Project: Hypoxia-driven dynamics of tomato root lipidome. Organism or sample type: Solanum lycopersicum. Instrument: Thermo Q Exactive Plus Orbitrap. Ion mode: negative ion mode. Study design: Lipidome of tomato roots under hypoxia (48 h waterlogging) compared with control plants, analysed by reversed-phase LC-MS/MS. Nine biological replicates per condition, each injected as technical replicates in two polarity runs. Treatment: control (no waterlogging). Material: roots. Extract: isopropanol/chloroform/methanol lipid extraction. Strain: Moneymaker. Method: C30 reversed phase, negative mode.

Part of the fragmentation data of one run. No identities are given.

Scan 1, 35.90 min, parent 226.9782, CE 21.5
major [> 50 %] at m/z 112.9842.
minor [≤ 10 %] at m/z 68.9942.

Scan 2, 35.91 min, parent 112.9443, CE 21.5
major [> 50 %] at m/z 68.9942.

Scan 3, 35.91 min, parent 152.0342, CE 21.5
major [> 50 %] at m/z 152.0342.
minor [≤ 10 %] at m/z 108.0444; 122.0357; 118.9870; 120.8953.

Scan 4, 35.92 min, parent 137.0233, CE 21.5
major [> 50 %] at m/z 137.0233; 93.0331.
moderate [10–50 %] at m/z 108.0201; 93.0442.
minor [≤ 10 %] at m/z 127.0853.

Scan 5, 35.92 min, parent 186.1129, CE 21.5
major [> 50 %] at m/z 186.1127.
moderate [10–50 %] at m/z 125.0960; 158.8919; 142.8969.
minor [≤ 10 %] at m/z 99.9243; 112.9842; 57.0331; 59.0121.

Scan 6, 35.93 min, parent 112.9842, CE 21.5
major [> 50 %] at m/z 68.9942.
moderate [10–50 %] at m/z 112.9842.

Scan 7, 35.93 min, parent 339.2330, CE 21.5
major [> 50 %] at m/z 339.2330.
minor [≤ 10 %] at m/z 163.1115.

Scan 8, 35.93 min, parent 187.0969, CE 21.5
major [> 50 %] at m/z 187.0970.
moderate [10–50 %] at m/z 125.0959; 159.8928; 158.8922; 143.8979; 70.0558; 142.8968.
minor [≤ 10 %] at m/z 99.9244; 116.9270; 126.0993; 115.9193; 141.1276; 100.9317; 59.0124; 59.0216.

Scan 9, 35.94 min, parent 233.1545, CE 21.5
major [> 50 %] at m/z 233.1518.
moderate [10–50 %] at m/z 201.9401; 200.9393; 138.9987; 112.9843; 157.8840; 159.8926.
minor [≤ 10 %] at m/z 188.9422; 158.8929; 158.8842; 200.8656; 158.9311; 201.8642; 100.9248; 189.9409; 137.0033; 139.0273.

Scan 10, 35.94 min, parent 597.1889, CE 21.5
major [> 50 %] at m/z 158.9745.
moderate [10–50 %] at m/z 115.9193; 100.9321; 112.9840.
minor [≤ 10 %] at m/z 399.4576; 91.0203; 342.7960; 455.6994; 144.1568; 295.0906; 93.9136; 69.0291.

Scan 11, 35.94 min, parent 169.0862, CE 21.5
major [> 50 %] at m/z 125.0959.
moderate [10–50 %] at m/z 169.0860; 125.0596.
minor [≤ 10 %] at m/z 71.0487; 97.0643.

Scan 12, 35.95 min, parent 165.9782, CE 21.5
major [> 50 %] at m/z 165.9781.
moderate [10–50 %] at m/z 70.0565.
minor [≤ 10 %] at m/z 122.0235; 143.9693; 122.0596; 79.0336.

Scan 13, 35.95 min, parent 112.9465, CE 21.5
major [> 50 %] at m/z 68.9942.
minor [≤ 10 %] at m/z 59.0487.

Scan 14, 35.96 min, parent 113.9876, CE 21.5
major [> 50 %] at m/z 68.9943; 69.9976.
moderate [10–50 %] at m/z 113.9875.
minor [≤ 10 %] at m/z 59.0488; 57.0330.

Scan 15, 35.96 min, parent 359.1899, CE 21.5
major [> 50 %] at m/z 233.1647; 112.9839; 295.1829.
moderate [10–50 %] at m/z 161.9736; 205.9413; 232.8614; 55.0081; 268.7975.

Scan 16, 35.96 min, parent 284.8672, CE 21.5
major [> 50 %] at m/z 252.8771.
moderate [10–50 %] at m/z 158.8889; 112.9842.
minor [≤ 10 %] at m/z 252.9036; 284.8683; 235.9555; 220.7634; 197.9176; 84.8900; 81.0976.

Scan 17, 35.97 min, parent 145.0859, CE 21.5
major [> 50 %] at m/z 115.9194.
moderate [10–50 %] at m/z 100.9323; 83.0487; 101.0596; 99.0801; 145.0861; 70.8825; 116.9196.
minor [≤ 10 %] at m/z 116.9272; 99.9244; 101.9325; 110.8727; 76.9230; 123.9443; 53.0010.

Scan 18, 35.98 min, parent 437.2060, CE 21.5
major [> 50 %] at m/z 112.9843.
minor [≤ 10 %] at m/z 68.9943.

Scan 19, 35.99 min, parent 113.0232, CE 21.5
major [> 50 %] at m/z 68.9943.
minor [≤ 10 %] at m/z 59.0487.

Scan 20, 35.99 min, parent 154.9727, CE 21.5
major [> 50 %] at m/z 112.9843.
moderate [10–50 %] at m/z 60.9856; 68.9942; 58.9900.
minor [≤ 10 %] at m/z 69.9302; 111.0804; 154.9727.

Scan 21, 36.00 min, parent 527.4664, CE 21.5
major [> 50 %] at m/z 527.4662.
minor [≤ 10 %] at m/z 212.9108; 241.9134; 112.9841; 435.4235; 215.9340; 224.9684; 326.0230; 173.0876; 115.9198; 197.9223.

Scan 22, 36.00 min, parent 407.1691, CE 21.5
major [> 50 %] at m/z 112.9843; 69.0303.
minor [≤ 10 %] at m/z 68.9941; 248.0417; 280.1352; 82.0894; 136.9903; 110.1216; 55.0825.

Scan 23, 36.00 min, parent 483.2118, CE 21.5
major [> 50 %] at m/z 69.0538; 69.0496.
moderate [10–50 %] at m/z 158.9745; 112.9842; 115.9195.
minor [≤ 10 %] at m/z 126.9300; 467.3969; 62.9383; 460.2785; 110.9735; 264.8419.

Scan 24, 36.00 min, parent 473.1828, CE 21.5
major [> 50 %] at m/z 112.9843.
minor [≤ 10 %] at m/z 68.9944; 132.8224.

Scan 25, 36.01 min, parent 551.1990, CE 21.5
major [> 50 %] at m/z 112.9842.
moderate [10–50 %] at m/z 68.9943.

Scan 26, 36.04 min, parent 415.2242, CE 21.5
major [> 50 %] at m/z 212.9103; 213.9130.
moderate [10–50 %] at m/z 404.4135; 388.7732; 90.8929; 112.9840; 242.9156; 209.1186; 79.0434.

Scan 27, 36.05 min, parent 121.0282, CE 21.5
major [> 50 %] at m/z 121.0282.
minor [≤ 10 %] at m/z 94.0285; 61.9868.

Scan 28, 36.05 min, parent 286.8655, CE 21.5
major [> 50 %] at m/z 254.8755.
moderate [10–50 %] at m/z 112.9840.
minor [≤ 10 %] at m/z 160.8877; 255.8762; 254.8502; 56.9320.

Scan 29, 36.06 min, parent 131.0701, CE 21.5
major [> 50 %] at m/z 87.0437; 131.0702; 71.0567.
moderate [10–50 %] at m/z 85.0645; 113.9250; 71.0609; 71.0642.

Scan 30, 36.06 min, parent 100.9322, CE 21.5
major [> 50 %] at m/z 100.9321.
minor [≤ 10 %] at m/z 57.0331; 64.0788.

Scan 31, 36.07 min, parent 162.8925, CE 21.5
major [> 50 %] at m/z 162.8926.
minor [≤ 10 %] at m/z 118.9910; 119.0490; 71.0125; 127.8697; 93.9560.

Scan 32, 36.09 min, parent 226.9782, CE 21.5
major [> 50 %] at m/z 112.9843.
minor [≤ 10 %] at m/z 68.9942; 70.0338.

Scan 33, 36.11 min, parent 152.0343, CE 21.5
major [> 50 %] at m/z 152.0342.
minor [≤ 10 %] at m/z 108.0443; 55.9280.

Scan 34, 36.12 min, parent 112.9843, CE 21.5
major [> 50 %] at m/z 68.9943.
minor [≤ 10 %] at m/z 112.9843.

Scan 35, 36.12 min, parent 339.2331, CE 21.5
major [> 50 %] at m/z 339.2330.
minor [≤ 10 %] at m/z 163.1115.

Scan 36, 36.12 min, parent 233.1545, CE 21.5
major [> 50 %] at m/z 233.1519.
moderate [10–50 %] at m/z 200.9394; 138.9987; 201.9403; 159.8928.
minor [≤ 10 %] at m/z 112.9842; 157.8840; 158.8922; 188.9420; 200.8655; 201.8645; 158.8830; 176.9417; 137.0025; 100.9247; 187.9351; 158.9305; 112.9771; 117.9189; 83.0486; 175.9406; 144.9517.

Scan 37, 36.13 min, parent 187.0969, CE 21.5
major [> 50 %] at m/z 187.0970; 125.0959.
moderate [10–50 %] at m/z 159.8926; 158.8921; 143.8977; 142.8969; 70.0108.
minor [≤ 10 %] at m/z 99.9244; 59.0122; 175.9411; 126.0991; 115.9197; 116.9273; 144.9227; 125.0601; 147.0373; 78.9476.

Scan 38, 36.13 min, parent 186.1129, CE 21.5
major [> 50 %] at m/z 186.1127; 125.0959.
moderate [10–50 %] at m/z 158.8920; 142.8972.
minor [≤ 10 %] at m/z 112.9843; 169.0860; 142.0947; 99.9244; 57.9627; 64.0239; 126.0992; 81.0303; 108.1419; 127.8795; 141.0869.

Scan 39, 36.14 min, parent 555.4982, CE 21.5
major [> 50 %] at m/z 555.4977.
minor [≤ 10 %] at m/z 71.0579; 463.4532; 112.9843; 71.0621; 71.0652; 133.0685; 77.0705; 473.6671.

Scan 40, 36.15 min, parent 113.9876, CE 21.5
major [> 50 %] at m/z 68.9943; 69.9976.
moderate [10–50 %] at m/z 113.9877.
minor [≤ 10 %] at m/z 59.0488; 57.0331.

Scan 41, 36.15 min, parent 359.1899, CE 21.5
major [> 50 %] at m/z 233.1657; 112.9841; 295.1825; 359.1856.
moderate [10–50 %] at m/z 259.9458; 157.8548; 333.2488; 185.0641; 312.1776.

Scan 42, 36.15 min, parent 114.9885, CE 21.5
major [> 50 %] at m/z 68.9942.
moderate [10–50 %] at m/z 99.9243; 114.9884.
minor [≤ 10 %] at m/z 97.9301; 71.0488; 69.9975; 71.0123; 65.9609.

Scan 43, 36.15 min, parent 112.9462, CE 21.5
major [> 50 %] at m/z 68.9943.

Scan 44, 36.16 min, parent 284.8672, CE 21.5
major [> 50 %] at m/z 252.8772.
minor [≤ 10 %] at m/z 112.9841; 158.8898; 252.9037; 69.8816; 56.8917; 76.9288; 271.7351; 190.7929.

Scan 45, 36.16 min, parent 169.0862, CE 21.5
major [> 50 %] at m/z 125.0959.
moderate [10–50 %] at m/z 169.0860; 97.0645; 125.0596.
minor [≤ 10 %] at m/z 71.0488; 134.8645; 91.0822; 71.9062; 70.9458.

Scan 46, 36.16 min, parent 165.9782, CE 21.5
major [> 50 %] at m/z 165.9781.
minor [≤ 10 %] at m/z 122.0316; 122.0594; 81.9548.

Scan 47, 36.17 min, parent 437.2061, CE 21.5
major [> 50 %] at m/z 112.9843.
minor [≤ 10 %] at m/z 68.9942.

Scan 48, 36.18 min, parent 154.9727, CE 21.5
major [> 50 %] at m/z 112.9843.
moderate [10–50 %] at m/z 60.9856; 68.9942.
minor [≤ 10 %] at m/z 58.9900; 154.9727.

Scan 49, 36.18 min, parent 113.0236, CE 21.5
major [> 50 %] at m/z 68.9943.

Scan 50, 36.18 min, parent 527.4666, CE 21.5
major [> 50 %] at m/z 527.4666.
minor [≤ 10 %] at m/z 241.9128; 212.9104; 112.9841; 70.9480; 70.9520; 199.8495; 91.0205; 215.9347; 115.9196; 197.9233; 408.0991; 435.4209; 281.8517; 487.5631; 458.7685; 400.1385; 270.7417; 214.0635; 383.7925.

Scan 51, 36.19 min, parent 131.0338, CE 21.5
major [> 50 %] at m/z 87.0437; 85.0643.
moderate [10–50 %] at m/z 131.0340; 99.9243; 113.9250; 52.9964; 56.0385.
